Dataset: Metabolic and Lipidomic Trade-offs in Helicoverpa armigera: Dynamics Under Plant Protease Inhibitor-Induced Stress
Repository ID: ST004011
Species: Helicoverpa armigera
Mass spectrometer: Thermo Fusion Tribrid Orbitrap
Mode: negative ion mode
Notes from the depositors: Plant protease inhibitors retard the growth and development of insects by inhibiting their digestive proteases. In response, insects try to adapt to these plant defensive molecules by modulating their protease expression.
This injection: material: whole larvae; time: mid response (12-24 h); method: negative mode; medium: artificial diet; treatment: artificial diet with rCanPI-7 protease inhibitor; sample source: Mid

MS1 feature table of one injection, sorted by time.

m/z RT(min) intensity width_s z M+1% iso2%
570.8371 14.18 3.2e4 54 - - -
333.9381 14.18 3.2e4 62 - - -
537.9005 14.18 2.6e4 61 - - -
265.9507 14.18 1.8e4 60 - - -
228.9028 14.18 1.8e4 54 - - -
400.9093 14.18 1.6e4 78 - - -
492.8209 14.18 1.3e4 50 - - -
626.7988 14.18 1.1e4 11 - - -
422.8365 14.18 1.1e4 30 - - -
503.8815 14.18 9.9e3 42 - - -
432.8652 14.21 5.8e4 59 - - -
296.8903 14.21 4.8e4 54 - - -
364.8777 14.21 4.5e4 57 - - -
502.8497 14.21 3.8e4 54 - - -
298.8873 14.21 2.9e4 55 - - -
366.8747 14.21 2.9e4 50 - - -
429.1507 14.21 1.7e4 71 - - -
590.9023 14.21 1.6e4 65 - - -
435.8940 14.21 1.6e4 72 - - -
265.1480 14.21 1.4e4 81 - - -
595.8590 14.21 1.2e4 48 - - -
458.8681 14.21 1.1e4 66 - - -
715.8472 14.21 9.4e3 11 - - -
361.1633 14.24 4.9e4 85 - - -
401.9255 14.24 3.4e4 65 - - -
738.6991 14.24 1.2e4 8 1 56 -
360.9742 14.24 1.0e4 28 - - -
782.7249 14.25 9.6e3 7 1 60 -
257.0518 14.28 3.0e4 67 - - -
750.6983 14.28 1.2e4 8 1 53 -
235.9261 14.28 1.0e4 81 - - -
891.7114 14.40 1.4e4 12 1 68 -
303.0573 14.47 1.9e4 65 - - -
510.8812 14.49 1.0e4 4 - - -
306.9190 14.49 5.4e4 8 - - -
374.9063 14.49 3.3e4 6 - - -
238.9315 14.49 2.8e4 8 - - -
442.8938 14.49 2.5e4 6 - - -
308.9160 14.49 1.9e4 8 - - -
588.8973 14.49 1.4e4 8 - - -
240.9286 14.51 1.1e4 6 - - -
345.1043 14.52 3.7e4 127 - - -
925.7509 14.61 9.2e3 10 1 69 -
919.7436 14.67 3.2e4 13 1 67 28
933.7595 14.73 1.3e4 8 - - -
947.7743 14.84 7.9e4 15 - - -
949.7815 14.84 1.9e4 12 1 33 -
948.7776 14.86 4.9e4 15 - - -
931.7796 14.96 1.1e4 9 1 77 -
202.0788 15.00 1.0e4 4 - - -
961.7902 15.01 1.8e4 12 1 75 -
888.6705 15.02 2.4e4 42 - - -
989.8214 15.17 2.4e4 13 1 54 22
889.6738 15.23 1.4e4 27 - - -
959.8111 15.25 1.4e4 12 1 61 -
1003.8371 15.31 3.1e4 11 1 85 34
915.6896 15.49 3.5e4 35 - - -
299.0988 15.52 5.4e4 150 - - -
326.9843 15.54 1.2e4 145 - - -
983.6770 15.54 1.2e4 27 - - -
914.6863 15.55 6.3e4 42 - - -
916.6928 15.56 1.1e4 39 1 19 -
982.6735 15.60 1.9e4 31 - - -
367.0520 15.60 1.4e4 34 - - -
231.9318 15.60 9.2e3 11 - - -
387.1514 15.66 1.0e4 44 - - -
338.1977 15.77 5.8e4 97 1 33 -
530.9473 15.80 1.6e4 123 - - -
268.9833 15.80 1.0e4 93 - - -
230.9003 15.88 1.8e4 114 - - -
354.8495 15.88 1.7e4 99 - - -
426.8312 15.88 9.4e3 81 - - -
296.8907 15.91 7.4e4 122 - - -
409.3119 15.91 2.0e4 127 - - -
446.9066 16.03 1.1e4 97 - - -
362.1672 16.03 1.1e4 132 - - -
270.2158 16.03 1.0e4 91 - - -
312.9732 16.06 1.0e4 70 - - -
295.1829 16.06 1.0e4 32 - - -
255.1605 16.06 9.7e3 140 - - -
445.8954 16.09 1.4e4 117 - - -
310.1744 16.09 9.4e3 70 - - -
364.8783 16.12 8.1e4 123 - - -
361.1637 16.12 4.7e4 141 - - -
422.8373 16.12 2.7e4 99 - - -
288.8591 16.12 1.8e4 95 - - -
494.8188 16.12 1.3e4 100 - - -
368.8723 16.12 9.6e3 66 - - -
582.5312 16.15 1.7e4 86 - - -
490.8248 16.18 3.6e4 109 - - -
391.8974 16.18 2.7e4 114 - - -
461.8820 16.18 1.4e4 107 - - -
616.7712 16.18 1.4e4 93 - - -
366.8754 16.21 5.3e4 114 - - -
298.8878 16.21 4.6e4 124 - - -
764.7726 16.21 3.9e4 93 - - -
424.8342 16.21 2.6e4 97 - - -
286.8620 16.21 1.9e4 72 - - -
356.8466 16.21 1.5e4 102 - - -
822.7315 16.21 1.4e4 90 - - -
482.7930 16.21 9.7e3 89 - - -
480.7958 16.21 9.2e3 59 - - -
379.2693 16.24 3.5e4 120 - - -
228.9032 16.24 2.9e4 113 - - -
311.1692 16.24 2.1e4 120 - - -
393.8944 16.24 1.4e4 94 - - -
503.8543 16.24 1.1e4 66 - - -
377.0864 16.27 2.0e4 124 - - -
261.1346 16.27 1.4e4 311 - - -
501.8572 16.27 1.4e4 105 - - -
323.9098 16.30 2.2e4 118 - - -
473.2835 16.30 1.1e4 70 - - -
536.9037 16.30 9.4e3 41 - - -
459.8850 16.33 3.7e4 110 - - -
491.3605 16.33 2.4e4 119 - - -
517.8437 16.33 1.5e4 100 - - -
434.8630 16.36 7.4e4 115 - - -
640.8227 16.36 1.7e4 97 - - -
428.9624 16.36 1.6e4 131 - - -
328.1691 16.36 1.3e4 82 - - -
380.2726 16.36 1.0e4 60 - - -
902.7449 16.36 9.7e3 41 - - -
481.3330 16.36 9.4e3 52 - - -
492.8218 16.39 3.7e4 107 - - -
420.2511 16.39 1.3e4 139 - - -
890.7187 16.39 1.1e4 89 - - -
934.7819 16.39 1.0e4 48 - - -
628.7972 16.42 5.0e4 107 - - -
265.1485 16.42 2.1e4 108 - - -
585.8317 16.42 1.6e4 88 - - -
560.8095 16.45 4.9e4 107 - - -
762.7755 16.45 3.8e4 93 - - -
898.7509 16.45 2.6e4 91 - - -
776.7981 16.45 1.4e4 91 - - -
752.7467 16.45 1.3e4 90 - - -
720.7911 16.45 1.2e4 91 - - -
958.7062 16.45 9.3e3 39 - - -
696.7849 16.48 4.9e4 93 - - -
558.8125 16.48 4.8e4 107 - - -
698.7818 16.48 2.0e4 93 - - -
966.7383 16.48 1.8e4 88 - - -
546.9336 16.48 1.7e4 112 - - -
436.8600 16.48 1.5e4 102 - - -
497.1392 16.48 1.5e4 124 - - -
444.8988 16.48 1.2e4 91 - - -
664.8291 16.48 1.2e4 95 - - -
376.9110 16.48 1.0e4 56 - - -
844.7860 16.48 9.7e3 41 - - -
581.5277 16.51 4.2e4 104 - - -
832.7603 16.51 2.9e4 95 - - -
562.8062 16.51 1.6e4 100 - - -
1034.7259 16.51 1.2e4 88 - - -
820.7346 16.51 1.1e4 86 - - -
655.8166 16.51 1.1e4 80 - - -
796.3431 16.51 1.0e4 21 - - -
311.2024 16.54 1.5e4 86 - - -
684.7590 16.54 1.3e4 91 - - -
569.8448 16.57 1.6e4 97 - - -
478.9456 16.57 1.4e4 118 - - -
550.7807 16.57 1.3e4 102 - - -
548.7838 16.57 1.1e4 79 - - -
519.8410 16.57 1.0e4 89 - - -
433.8693 16.57 9.4e3 86 - - -
377.2735 16.60 4.9e4 136 1 22 -
900.7478 16.60 2.5e4 93 - - -
610.5625 16.60 2.2e4 106 - - -
652.8031 16.60 1.1e4 93 - - -
1104.7105 16.60 9.6e3 48 - - -
443.8982 16.63 3.6e4 124 - - -
637.5908 16.63 2.0e4 95 1 39 -
968.7354 16.63 1.8e4 91 - - -
394.9719 16.63 1.7e4 130 - - -
666.8073 16.63 1.0e4 18 - - -
579.8740 16.66 5.5e4 113 - - -
799.8244 16.66 1.8e4 99 - - -
670.8232 16.66 1.7e4 63 - - -
614.9212 16.66 1.5e4 97 - - -
766.7697 16.66 1.4e4 88 - - -
653.8195 16.66 1.4e4 91 - - -
449.8560 16.66 1.2e4 73 - - -
584.8156 16.66 1.2e4 93 - - -
758.3333 16.66 9.7e3 23 - - -
292.9873 16.66 9.6e3 89 - - -
620.7654 16.66 9.3e3 63 - - -
626.8003 16.69 5.2e4 95 - - -
694.7880 16.69 5.2e4 91 - - -
630.7940 16.69 1.8e4 95 - - -
708.8106 16.69 1.5e4 100 - - -
1036.7232 16.69 1.2e4 86 - - -
893.3092 16.69 1.1e4 43 - - -
688.7532 16.69 1.0e4 46 - - -
916.7033 16.72 2.1e4 47 - - -
686.7562 16.72 2.0e4 88 - - -
307.9230 16.72 1.9e4 131 - - -
618.7683 16.72 1.7e4 86 - - -
599.5310 16.72 1.3e4 77 - - -
691.3828 16.72 1.1e4 14 - - -
689.3470 16.75 1.5e4 81 1 49 -
789.7950 16.75 1.1e4 55 - - -
830.7633 16.78 3.5e4 91 - - -
